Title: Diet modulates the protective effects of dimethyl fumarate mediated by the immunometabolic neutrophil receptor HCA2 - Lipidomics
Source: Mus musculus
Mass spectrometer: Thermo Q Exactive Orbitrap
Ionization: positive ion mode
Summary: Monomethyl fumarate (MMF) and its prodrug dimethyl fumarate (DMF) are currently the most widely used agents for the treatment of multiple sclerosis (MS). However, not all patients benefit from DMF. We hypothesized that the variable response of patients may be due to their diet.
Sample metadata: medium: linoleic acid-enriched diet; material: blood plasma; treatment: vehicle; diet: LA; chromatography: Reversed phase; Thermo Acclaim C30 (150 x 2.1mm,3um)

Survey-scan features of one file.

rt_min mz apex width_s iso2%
21.08 938.878 4.8e6 13 -
21.08 1576.395 4.7e6 10 -
21.08 1552.325 3.9e6 13 -
21.08 676.602 1.6e6 19 -
21.13 1688.491 1.1e7 16 -
21.13 1004.858 3.9e6 27 -
21.13 897.732 3.6e6 10 -
21.13 339.288 1.3e6 24 -
21.17 523.472 1.2e7 13 -
21.17 1523.367 8.5e6 10 -
21.17 1079.946 8.5e6 19 24
21.17 1818.563 5.1e6 16 -
21.17 1813.611 4.3e6 16 -
21.17 1503.310 4.2e6 8 -
21.17 367.335 2.7e6 13 -
21.21 959.804 1.2e7 13 -
21.21 1549.386 1.1e7 10 71
21.21 1554.337 8.1e6 10 -
21.21 1342.144 7.3e6 8 -
21.21 655.566 6.0e6 10 -
21.21 1020.915 5.3e6 11 -
21.21 1498.357 4.6e6 10 -
21.21 617.550 4.5e6 16 -
21.21 1581.354 3.5e6 13 -
21.21 608.568 2.0e6 41 -
21.25 1364.034 1.2e7 11 -
21.25 591.535 6.5e6 14 -
21.25 341.047 5.3e6 11 -
21.25 994.901 3.7e6 11 -
21.25 305.247 3.5e6 16 -
21.25 1053.929 1.6e6 14 -
21.25 314.291 1.1e6 27 -
21.30 1363.378 9.7e6 11 58
21.30 2040.732 9.6e6 11 -
21.30 808.775 9.0e6 11 -
21.30 1347.179 8.9e6 11 -
21.30 340.796 5.5e6 11 -
21.30 1006.880 4.5e6 16 -
21.30 563.540 4.4e6 16 -
21.30 565.518 2.5e6 14 -
21.30 869.759 2.4e6 14 -
21.30 985.820 2.0e6 11 -
21.30 2716.331 1.8e6 11 -
21.35 838.786 1.3e7 14 -
21.35 782.760 1.2e7 11 -
21.35 1325.190 1.1e7 11 -
21.35 537.524 9.5e6 8 -
21.35 942.848 6.8e6 16 -
21.35 834.791 2.4e6 14 -
21.35 968.865 1.8e6 11 -
21.39 1556.353 9.5e6 16 -
21.39 1551.401 8.6e6 8 -
21.39 945.862 4.0e6 14 -
21.44 961.818 6.3e6 14 -
21.44 383.366 5.1e6 14 -
21.44 1287.172 4.8e6 13 -
21.44 987.833 2.2e6 11 -
21.48 1916.712 8.6e6 14 -
21.48 919.849 5.8e6 19 -
21.48 1328.204 4.1e6 16 -
21.48 1275.167 3.9e6 11 -
21.48 643.612 3.5e6 8 -
21.53 287.273 1.3e7 16 -
21.53 257.226 9.0e6 14 -
21.53 1220.127 8.6e6 11 51
21.53 273.257 8.0e6 14 -
21.53 259.242 7.3e6 14 -
21.53 313.288 6.3e6 14 -
21.53 1968.732 6.1e6 19 -
21.53 2587.359 4.9e6 11 -
21.53 299.273 4.2e6 14 -
21.53 1242.115 3.7e6 14 46
21.53 328.796 3.5e6 11 -
21.53 329.047 3.5e6 11 -
21.53 2560.342 3.3e6 11 -
21.53 285.257 3.2e6 14 -
21.53 261.257 2.3e6 14 -
21.53 327.304 2.2e6 16 -
21.53 738.699 2.2e6 11 -
21.53 2592.311 1.9e6 11 -
21.53 271.242 1.9e6 14 -
21.53 2508.308 1.6e6 11 -
21.53 255.210 1.0e6 24 -
21.58 893.836 4.9e6 16 -
21.58 2613.371 4.2e6 11 58
21.58 1865.673 3.4e6 14 -
21.58 369.389 3.3e6 27 -
21.58 944.860 2.7e6 30 -
21.58 965.907 2.4e6 11 -
21.58 301.288 2.3e6 16 -
21.58 778.764 1.9e6 11 -
21.58 2566.292 1.5e6 14 -
21.62 836.806 1.2e7 11 -
21.62 848.770 1.2e7 11 -
21.62 2015.816 1.1e7 8 97
21.62 874.786 9.4e6 19 -
21.62 850.784 9.2e6 11 -
21.62 495.440 5.6e6 16 -
21.62 523.472 4.9e6 16 -
21.62 591.571 4.8e6 19 -
